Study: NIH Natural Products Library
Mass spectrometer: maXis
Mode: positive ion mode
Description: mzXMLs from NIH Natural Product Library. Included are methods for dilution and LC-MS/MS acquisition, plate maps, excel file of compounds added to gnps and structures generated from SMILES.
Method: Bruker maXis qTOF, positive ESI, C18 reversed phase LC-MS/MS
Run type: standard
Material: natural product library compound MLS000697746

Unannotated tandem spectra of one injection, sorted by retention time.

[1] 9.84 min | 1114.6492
#1 (141.1285 : 14)
#2 (149.0170 : 12)
#3 (150.9914 : 14)
#4 (192.0227 : 13)
#5 (192.0547 : 13)
#6 (194.0351 : 100)
#7 (195.0382 : 16)
#8 (196.0349 : 36)
#9 (197.0371 : 12)
#10 (197.1242 : 3)
#11 (213.9848 : 15)
#12 (219.9948 : 9)
#13 (417.3917 : 5)
#14 (529.3483 : 8)
#15 (529.8429 : 7)
#16 (539.6044 : 10)
#17 (648.9255 : 12)
#18 (655.8900 : 13)
#19 (658.1398 : 14)
#20 (694.5699 : 9)
#21 (767.6835 : 7)
#22 (787.8762 : 6)
#23 (845.0615 : 10)
#24 (855.6708 : 10)
#25 (860.1887 : 14)
#26 (929.5916 : 11)
#27 (943.9615 : 8)
#28 (975.5046 : 3)

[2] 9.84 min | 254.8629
#1 (133.9171 : 22)
#2 (143.8606 : 39)
#3 (149.9075 : 32)
#4 (156.8980 : 39)
#5 (158.0819 : 34)
#6 (165.1074 : 36)
#7 (168.9224 : 98)
#8 (169.9243 : 21)
#9 (177.9085 : 43)
#10 (180.9073 : 36)
#11 (183.9071 : 7)
#12 (183.9287 : 20)
#13 (185.9261 : 37)
#14 (187.0567 : 37)
#15 (187.8688 : 27)
#16 (198.9380 : 43)
#17 (201.9287 : 43)
#18 (204.8295 : 28)
#19 (216.0364 : 32)
#20 (216.9032 : 28)
#21 (220.9346 : 20)
#22 (228.9430 : 26)
#23 (234.9506 : 100)
#24 (246.9052 : 10)

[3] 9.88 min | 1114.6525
#1 (134.9995 : 11)
#2 (177.9773 : 17)
#3 (178.0224 : 22)
#4 (188.2425 : 21)
#5 (193.9931 : 14)
#6 (194.0334 : 100)
#7 (194.1429 : 6)
#8 (195.0396 : 15)
#9 (196.0325 : 50)
#10 (196.1893 : 5)
#11 (197.0405 : 27)
#12 (198.0419 : 16)
#13 (204.0299 : 11)
#14 (211.9894 : 5)
#15 (255.1701 : 21)
#16 (299.9261 : 19)
#17 (305.2438 : 19)
#18 (538.3939 : 13)
#19 (555.7102 : 14)
#20 (625.9674 : 11)
#21 (666.6841 : 7)
#22 (687.8314 : 5)
#23 (690.5118 : 5)
#24 (691.1866 : 5)
#25 (735.5632 : 13)
#26 (751.9659 : 2)
#27 (787.6306 : 8)
#28 (790.6833 : 9)
#29 (799.7924 : 11)
#30 (925.8878 : 10)
#31 (943.8822 : 8)
#32 (944.1451 : 10)
#33 (949.0439 : 18)
#34 (977.9555 : 16)
#35 (1024.0906 : 24)
#36 (1071.9080 : 9)

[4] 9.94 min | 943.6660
#1 (187.0556 : 77)
#2 (248.2046 : 11)
#3 (426.1219 : 48)
#4 (489.3209 : 91)
#5 (511.8110 : 86)
#6 (561.7739 : 100)
#7 (592.0772 : 11)
#8 (662.6249 : 66)
#9 (700.9054 : 48)
#10 (730.5673 : 64)
#11 (750.6833 : 82)
#12 (780.7301 : 66)
#13 (792.6146 : 68)
#14 (812.1829 : 27)
#15 (822.0424 : 95)
#16 (894.9550 : 55)
#17 (922.0319 : 98)
